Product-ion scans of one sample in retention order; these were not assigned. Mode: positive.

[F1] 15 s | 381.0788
160.095;182
191.035;50
200.043;51
203.051;999
204.055;44
381.081;371

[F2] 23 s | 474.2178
86.096;339
132.101;999
133.059;113
133.103;85

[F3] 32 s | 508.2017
120.079;985
121.082;82
149.058;78
166.085;999
167.088;109
287.111;57

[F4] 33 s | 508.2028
120.080;923
121.083;70
149.057;83
166.085;999
167.087;104
183.062;57
225.071;98

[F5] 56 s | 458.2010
99.043;50
103.038;89
121.064;999
122.067;108
127.038;283
145.048;155
152.106;725
188.070;59
396.201;179
458.201;569

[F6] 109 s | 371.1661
117.033;63
145.029;159
177.051;231
371.168;999

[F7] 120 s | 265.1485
117.033;287
145.027;928
146.029;87
149.059;255
177.053;999
178.057;73

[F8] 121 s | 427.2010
135.079;60
145.028;180
159.080;48
175.074;70
175.111;62
177.054;999
178.057;67
187.112;70
199.112;54
203.108;107
217.123;71
229.119;75
247.132;118
248.129;44
265.142;476
343.166;116

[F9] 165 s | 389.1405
117.032;65
133.065;55
145.026;292
146.032;74
149.056;138
161.058;184
177.054;999
178.057;123
211.101;53
389.141;183

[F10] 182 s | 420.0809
117.034;53
140.069;60
145.028;459
146.031;47
149.056;109
177.054;999
178.057;71
199.035;119
247.041;228

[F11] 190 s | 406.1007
119.050;94
147.042;206
175.038;390
176.039;52
185.042;166
201.005;135
207.063;999
208.068;88
219.013;124
225.073;110
237.023;67
247.056;136
281.037;103
289.055;51
299.034;81
303.051;130
317.055;57
377.016;47

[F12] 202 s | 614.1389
325.069;278
337.070;208
355.080;248
379.082;236
411.041;284
429.049;280
441.048;307
457.112;372
459.057;177
471.057;195
479.096;241
497.103;391
509.107;189
527.117;192
531.081;215
581.124;233
599.137;999
600.140;166

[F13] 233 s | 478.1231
85.028;157
129.053;129
153.017;420
177.054;165
201.005;154
219.014;157
252.044;170
261.028;157
303.086;517
304.089;125
341.032;867
342.038;132
359.042;874
360.047;127
377.054;999
395.065;351
401.052;201
419.066;121

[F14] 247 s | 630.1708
85.028;51
129.054;54
153.016;174
177.052;84
219.022;47
301.073;56
303.086;999
304.089;180
325.072;119
331.097;310
341.029;69
359.046;108
377.054;124
395.066;50
419.065;50
476.113;252
483.112;103
503.085;84

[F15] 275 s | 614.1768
85.029;116
127.038;177
153.016;269
177.054;173
219.064;198
287.090;999
288.096;145
303.087;542
309.076;202
315.068;114
331.100;675
337.053;106
343.048;198
361.063;176
379.071;269
393.087;124
460.114;167
483.113;456

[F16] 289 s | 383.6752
107.049;62
136.075;39
298.135;43
304.133;61
313.137;69
318.126;37
326.158;59
326.662;37
354.674;34
360.672;90
361.172;72
368.670;207
369.171;76
369.676;93
370.180;33
374.671;461
375.171;149
383.675;999

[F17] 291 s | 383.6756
107.048;82
136.074;47
216.060;39
298.132;76
304.130;132
313.132;79
326.155;70
346.158;34
354.675;48
360.672;86
361.175;80
368.668;160
369.170;90
369.677;96
370.186;40
374.670;336
375.172;224
383.675;999

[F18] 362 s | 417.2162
281.129;44
290.134;71
304.129;55
332.168;38
346.198;75
346.681;148
347.175;62
351.672;43
361.091;94
371.077;41
374.705;77
388.696;64
389.084;306
389.207;38
390.089;42
403.217;190
404.102;48
417.215;999

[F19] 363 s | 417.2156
290.131;189
304.131;48
332.161;87
346.193;51
346.676;211
347.178;80
361.087;76
374.703;106
375.211;51
389.087;359
389.204;58
390.090;59
394.712;48
403.216;174
403.715;61
404.107;49
408.211;103
417.216;999

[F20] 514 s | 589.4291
587.551;274
589.428;999

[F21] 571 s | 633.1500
287.009;34
357.066;32
361.027;30
365.101;41
633.149;999

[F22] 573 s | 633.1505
223.061;19
268.998;20
301.056;23
355.067;33
357.061;53
358.066;19
633.150;999

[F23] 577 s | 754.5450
184.071;16
500.324;6
754.545;999

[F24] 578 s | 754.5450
184.071;16
500.323;10
599.426;9
754.545;999

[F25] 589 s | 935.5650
681.338;35
935.573;999

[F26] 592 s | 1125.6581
335.259;14
843.404;17
847.427;14
1125.657;999

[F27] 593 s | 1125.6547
1125.659;999

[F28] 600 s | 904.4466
736.533;999
737.535;474
738.541;109

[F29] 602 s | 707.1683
203.053;12
223.063;13
284.815;18
300.060;13
355.067;14
356.066;24
357.065;30
358.066;13
571.469;101
707.169;999

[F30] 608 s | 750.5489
184.073;78
184.890;47
284.813;50
296.293;87
314.304;30
550.519;42
568.535;103
586.540;56
750.548;999

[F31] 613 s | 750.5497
190.905;41
261.220;139
282.280;43
313.273;200
314.273;54
335.257;167
336.263;45
568.518;52
573.494;68
750.548;999

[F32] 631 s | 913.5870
311.254;18
657.357;39
659.359;20
799.527;19
800.540;20
913.587;999

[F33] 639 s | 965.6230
190.903;162
191.900;49
365.106;67
574.470;142
685.383;45
965.619;999

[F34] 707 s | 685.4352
685.436;999

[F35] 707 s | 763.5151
101.070;999
102.071;41
164.008;235
599.507;101
600.506;78
621.486;176
622.489;55
719.469;91
720.460;75

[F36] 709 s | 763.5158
101.070;999
120.963;102
164.006;247
226.951;41
599.504;96
600.507;61
621.490;149
622.489;60
719.464;143
720.464;47
763.513;128

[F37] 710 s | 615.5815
615.581;999

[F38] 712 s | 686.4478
216.920;66
226.950;73
670.785;56
671.115;57
671.785;75
686.448;999

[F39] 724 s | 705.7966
158.961;70
226.952;52
641.512;257
642.518;67
690.465;81
705.799;999

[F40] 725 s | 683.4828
615.497;999
616.499;441
617.503;120

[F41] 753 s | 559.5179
90.978;59
158.962;68
559.517;999

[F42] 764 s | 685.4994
90.975;69
158.964;45
617.514;999
618.517;423
619.516;120

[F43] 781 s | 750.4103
709.381;999
710.386;455
711.381;478
712.385;182
713.391;48

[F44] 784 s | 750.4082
709.381;999
710.384;453
711.381;470
712.383;176

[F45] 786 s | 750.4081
709.380;999
710.385;460
711.380;479
712.385;177

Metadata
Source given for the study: food metagenome
MS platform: maXis
Study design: A diverse collection of food and beverage samples (fruit, vegetables, meat, fish, dairy, tea, coffee) was profiled by LC-MS for the Global FoodOmics project. The data support a Qemistree molecular-family analysis of food chemistry rather than a controlled comparison.
Run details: material: Orange_raw
Dataset: Qemistree Food data set with inputs
Tags: food, metabolome, Global FoodOmics
